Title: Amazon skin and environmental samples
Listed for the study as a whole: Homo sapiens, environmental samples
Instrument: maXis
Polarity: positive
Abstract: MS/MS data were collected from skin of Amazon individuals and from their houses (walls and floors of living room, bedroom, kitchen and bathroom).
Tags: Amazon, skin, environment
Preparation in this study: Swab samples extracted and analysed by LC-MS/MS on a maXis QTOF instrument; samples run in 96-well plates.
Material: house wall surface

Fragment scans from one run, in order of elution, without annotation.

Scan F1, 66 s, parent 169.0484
peaks = {169.048: 100, 151.073: 35, 133.104: 24, 153.090: 21, 155.030: 21, 111.042: 18, 95.053: 17, 149.970: 17, 105.069: 16, 148.055: 15}

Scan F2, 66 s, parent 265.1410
peaks = {265.140: 100, 189.128: 27, 191.069: 27, 247.251: 21, 246.075: 18, 196.103: 17, 225.973: 17, 125.093: 17, 205.025: 16, 186.054: 16}

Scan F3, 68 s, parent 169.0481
peaks = {169.048: 100, 151.074: 31, 166.062: 24, 125.062: 19, 167.072: 18, 154.054: 18, 146.040: 17, 149.964: 16, 135.046: 16, 111.044: 16}

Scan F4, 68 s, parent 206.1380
peaks = {206.139: 100, 102.066: 23, 146.969: 21, 149.056: 21, 150.092: 21, 191.132: 20, 165.112: 19, 115.040: 19, 153.098: 19, 188.130: 18}

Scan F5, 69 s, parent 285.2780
peaks = {285.274: 100, 123.122: 54, 155.035: 32, 109.101: 32, 114.093: 31, 165.087: 30, 171.101: 29, 123.082: 29, 259.920: 28, 267.168: 28}

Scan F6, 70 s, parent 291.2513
peaks = {151.095: 100, 139.037: 79, 135.042: 56, 183.096: 55, 269.061: 52, 208.110: 50, 270.033: 50, 177.064: 49, 202.092: 49, 222.090: 49}

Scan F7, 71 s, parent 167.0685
peaks = {167.068: 100, 136.061: 52, 109.066: 46, 114.976: 45, 144.026: 40, 121.068: 40, 111.045: 39, 149.965: 38, 133.102: 38, 85.062: 36}

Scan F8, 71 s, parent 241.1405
peaks = {241.140: 100, 207.138: 66, 139.041: 37, 186.073: 36, 171.035: 35, 154.098: 34, 125.062: 33, 144.067: 31, 135.089: 30, 114.135: 29}

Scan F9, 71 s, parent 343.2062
peaks = {183.100: 100, 183.061: 30, 184.099: 29, 199.093: 18, 197.009: 17, 306.079: 17, 225.044: 16, 165.084: 16, 181.085: 16, 195.069: 16}

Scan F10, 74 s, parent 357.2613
peaks = {357.260: 100, 355.278: 60, 183.098: 56, 199.095: 49, 200.099: 32, 285.079: 30, 211.090: 30, 267.166: 29, 227.089: 29, 279.235: 26}

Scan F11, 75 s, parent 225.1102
peaks = {225.110: 100, 127.114: 39, 207.098: 28, 99.041: 21, 159.970: 21, 191.041: 19, 76.037: 19, 209.153: 17, 127.077: 17, 147.041: 17}

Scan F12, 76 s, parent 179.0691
peaks = {179.066: 100, 147.041: 93, 167.067: 59, 157.021: 49, 160.078: 49, 110.037: 48, 168.053: 47, 119.053: 44, 146.040: 38, 142.091: 38}

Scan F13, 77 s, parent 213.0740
peaks = {151.046: 100, 213.076: 70, 202.086: 65, 125.986: 59, 120.086: 58, 192.081: 58, 167.072: 57, 119.014: 55, 204.109: 54, 196.036: 53}

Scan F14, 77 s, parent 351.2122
peaks = {351.211: 100, 181.085: 63, 349.156: 60, 195.102: 59, 258.062: 45, 183.099: 37, 200.099: 36, 259.057: 36, 151.092: 35, 203.061: 35}

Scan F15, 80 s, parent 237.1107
peaks = {237.109: 100, 206.074: 72, 215.092: 71, 159.090: 63, 182.084: 61, 90.056: 58, 149.134: 58, 221.045: 56, 193.124: 55, 220.133: 55}

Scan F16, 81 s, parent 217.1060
peaks = {217.104: 100, 183.101: 26, 187.048: 16, 161.063: 13, 192.954: 12, 86.060: 12, 152.943: 12, 199.950: 12, 155.107: 12, 199.067: 11}

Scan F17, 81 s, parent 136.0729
peaks = {136.071: 100, 89.017: 63, 113.025: 61, 119.016: 38, 95.047: 36, 122.035: 36, 100.024: 33, 111.983: 33, 106.039: 17}

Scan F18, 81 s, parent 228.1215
peaks = {228.124: 100, 151.107: 97, 127.111: 77, 100.116: 70, 109.100: 70, 209.154: 68, 195.149: 57, 210.160: 52, 172.074: 51, 95.046: 49}

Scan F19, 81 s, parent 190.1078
peaks = {190.110: 100, 167.975: 50, 130.087: 50, 166.978: 49, 131.085: 41, 149.100: 39, 167.060: 33, 91.055: 33, 119.031: 33, 147.976: 32}

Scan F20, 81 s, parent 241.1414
peaks = {241.142: 100, 181.084: 69, 123.080: 54, 183.100: 48, 109.068: 45, 83.049: 43, 183.048: 38, 207.138: 38, 142.081: 37, 111.083: 36}

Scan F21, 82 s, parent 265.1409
peaks = {265.140: 100, 117.038: 25, 179.084: 25, 205.091: 24, 114.095: 22, 153.059: 21, 228.121: 21, 181.082: 21, 171.014: 20, 106.050: 18}

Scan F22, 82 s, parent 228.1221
peaks = {228.122: 100, 209.155: 45, 210.154: 44, 168.105: 34, 100.112: 26, 111.047: 26, 127.114: 26, 137.097: 26, 193.122: 24, 211.136: 24}

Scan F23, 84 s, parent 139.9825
peaks = {139.982: 100, 97.064: 72, 121.975: 36, 123.078: 34, 93.068: 34, 126.960: 32, 95.084: 28, 95.048: 24, 81.068: 20, 111.081: 19}

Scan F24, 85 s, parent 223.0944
peaks = {223.092: 100, 107.090: 21, 165.094: 18, 194.073: 18, 149.025: 18, 121.064: 17, 95.049: 17, 128.057: 16, 207.105: 16, 91.058: 15}

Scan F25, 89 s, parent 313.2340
peaks = {313.234: 100, 183.100: 23, 169.045: 21, 167.070: 17, 167.108: 13, 123.040: 13, 156.116: 13, 115.074: 12, 227.122: 12, 139.116: 12}

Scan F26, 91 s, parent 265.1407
peaks = {265.139: 100, 165.091: 24, 121.096: 21, 109.100: 19, 130.071: 19, 190.081: 19, 107.053: 18, 229.137: 18, 85.076: 18, 178.074: 18}

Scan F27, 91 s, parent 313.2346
peaks = {313.236: 100, 183.098: 40, 99.044: 23, 251.200: 22, 155.176: 20, 118.090: 19, 253.034: 18, 175.060: 18, 199.092: 17, 184.095: 17}

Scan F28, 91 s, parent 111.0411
peaks = {83.048: 100, 87.003: 35, 111.043: 35, 99.018: 28, 106.035: 19, 99.988: 14}

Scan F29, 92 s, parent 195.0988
peaks = {195.100: 100, 98.957: 29, 177.025: 28, 172.993: 27, 150.058: 25, 170.054: 25, 159.081: 24, 180.075: 23, 136.047: 22, 179.069: 22}

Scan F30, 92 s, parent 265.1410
peaks = {265.138: 100, 106.053: 32, 245.249: 30, 223.051: 28, 196.042: 27, 205.079: 26, 123.120: 26, 109.103: 23, 113.131: 22, 153.100: 22}
